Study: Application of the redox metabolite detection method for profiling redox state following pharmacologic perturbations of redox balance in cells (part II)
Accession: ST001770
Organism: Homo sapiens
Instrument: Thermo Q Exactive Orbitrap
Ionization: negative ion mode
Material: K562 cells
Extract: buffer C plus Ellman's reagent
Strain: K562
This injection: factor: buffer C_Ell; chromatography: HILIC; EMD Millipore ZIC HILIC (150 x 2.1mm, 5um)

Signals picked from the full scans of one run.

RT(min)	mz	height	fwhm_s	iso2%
14.54	301.051	1.3e5	27	-
14.54	172.958	1.0e5	57	-
14.54	335.027	5.7e4	23	-
14.61	94.981	9.3e5	24	-
14.61	187.120	1.5e5	22	-
14.65	143.108	5.0e5	11	-
14.68	213.982	4.0e5	26	-
14.79	90.971	3.3e5	50	-
14.79	118.952	1.1e5	33	-
14.83	258.892	7.6e4	152	-
14.86	128.036	7.5e5	9	-
14.86	94.993	2.4e5	109	-
14.86	116.929	9.5e4	48	-
14.90	112.937	9.0e4	13	-
14.94	121.030	7.1e5	20	-
14.94	135.971	1.1e5	131	-
14.94	194.906	7.1e4	39	-
14.97	94.981	9.0e5	11	-
14.97	89.025	2.9e5	11	-
15.01	128.035	7.5e5	9	-
15.01	91.022	7.4e5	15	-
15.01	115.077	2.7e5	46	-
15.05	122.968	2.0e5	50	-
15.08	143.108	4.8e5	9	-
15.12	128.036	7.3e5	7	-
15.16	192.920	1.2e5	171	-
15.19	78.959	1.4e5	24	-
15.23	166.055	3.9e5	354	-
15.23	216.929	9.7e4	127	-
15.27	94.981	8.5e5	15	-
15.27	118.952	1.1e5	153	-
15.30	295.886	6.7e4	22	-
15.38	94.993	2.9e5	35	-
15.41	96.970	5.8e5	18	-
15.45	128.035	6.9e5	26	-
15.45	90.971	2.9e5	9	-
15.49	78.959	1.4e5	22	-
15.49	158.944	1.4e5	247	-
15.49	152.927	9.3e4	201	-
15.56	90.971	2.9e5	13	-
15.56	73.030	2.7e5	42	-
15.56	412.955	1.9e5	20	-
15.63	213.982	7.2e5	31	-
15.63	121.030	6.8e5	15	-
15.63	96.970	5.2e5	20	-
15.63	411.964	3.8e5	20	-
15.67	91.022	7.6e5	72	-
15.70	94.993	2.8e5	11	-
15.74	444.949	2.6e5	23	13
15.81	78.959	1.2e5	11	-
15.81	245.954	1.0e5	26	-
15.92	94.993	2.9e5	20	-
15.92	224.916	1.5e5	243	-
15.96	128.035	6.7e5	11	-
16.03	94.981	7.8e5	35	-
16.07	121.030	5.7e5	9	-
16.07	143.108	4.6e5	44	-
16.07	115.077	2.5e5	22	-
16.22	121.030	5.1e5	9	-
16.22	143.108	4.5e5	15	-
16.22	94.993	3.1e5	9	-
16.25	90.971	3.5e5	68	-
16.36	280.874	6.7e4	231	-
16.40	128.035	6.3e5	11	-
16.40	328.926	6.2e4	126	-
16.43	91.022	7.2e5	13	-
16.43	176.942	8.5e4	237	-
16.47	143.108	4.4e5	9	-
16.54	117.019	1.7e5	118	-
16.62	80.965	1.8e5	28	-
16.69	94.981	7.6e5	9	-
16.69	121.030	5.3e5	22	-
16.69	78.959	1.1e5	74	-
16.69	129.056	7.1e4	142	-
16.76	74.994	6.6e4	261	-
16.84	91.022	7.0e5	22	4
16.84	128.035	6.4e5	9	-
16.84	143.108	4.5e5	9	-
16.87	115.077	2.7e5	39	-
16.95	94.993	3.4e5	9	-
16.98	250.948	1.4e5	177	-
17.05	143.108	4.3e5	20	-
17.13	91.022	7.6e5	22	-
17.13	73.030	2.6e5	140	-
17.16	128.035	6.2e5	13	-
17.16	89.024	2.6e5	37	-
17.24	140.966	5.6e4	239	-
17.27	115.077	2.6e5	31	-
17.31	121.030	5.0e5	11	-
17.38	128.035	6.3e5	9	-
17.49	154.960	9.2e4	223	-
17.53	128.035	6.2e5	13	-
17.53	143.108	4.7e5	31	-
17.53	94.993	4.2e5	31	-
17.53	254.919	1.1e5	212	-
17.57	156.943	2.9e5	247	-
17.57	80.965	1.9e5	88	-
17.57	172.971	1.2e5	226	-
17.60	90.971	3.0e5	15	-
17.75	128.035	5.9e5	15	-
